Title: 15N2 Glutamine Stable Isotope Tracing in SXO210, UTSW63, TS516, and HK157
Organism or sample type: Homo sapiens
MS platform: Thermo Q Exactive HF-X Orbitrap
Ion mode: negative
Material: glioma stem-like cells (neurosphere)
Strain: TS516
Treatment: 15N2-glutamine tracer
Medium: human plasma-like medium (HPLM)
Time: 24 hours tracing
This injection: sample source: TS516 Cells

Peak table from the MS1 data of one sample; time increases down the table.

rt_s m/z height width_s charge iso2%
927 136.051 1.2e5 8 - -
927 108.020 1.2e5 8 - -
927 122.036 9.8e4 10 - -
927 148.051 9.5e4 8 - -
927 145.052 8.4e4 8 - -
927 110.024 6.2e4 10 - -
927 123.020 5.8e4 9 - -
927 225.007 5.6e4 10 - -
927 115.051 5.5e4 7 - -
927 96.960 4.8e4 12 - -
927 111.008 4.8e4 7 - -
927 101.080 4.5e4 12 - -
927 152.046 4.5e4 10 - -
927 184.984 4.0e4 10 - -
927 116.025 3.7e4 8 - -
929 384.827 3.5e5 7 1 -
929 98.025 2.6e5 9 - -
929 82.030 2.2e5 7 - -
929 107.025 2.0e5 8 - -
929 134.036 1.7e5 8 - -
929 111.020 1.5e5 9 - -
929 84.009 1.3e5 8 - -
929 224.843 1.2e5 8 - -
929 125.035 1.1e5 8 - -
929 118.041 9.7e4 7 - -
929 100.040 9.1e4 7 - -
929 137.035 8.0e4 7 - -
929 121.040 7.9e4 6 - -
929 98.036 5.6e4 5 - -
929 178.062 5.2e4 6 - -
929 166.040 4.3e4 10 - -
929 185.994 4.1e4 10 - -
930 168.948 7.4e5 6 - -
930 89.043 6.9e5 10 - -
930 94.993 6.2e5 9 - -
930 384.982 4.4e5 10 - -
930 168.992 4.2e5 8 - -
930 96.969 3.6e5 10 - -
930 91.030 2.8e5 9 - -
930 86.025 2.5e5 9 - -
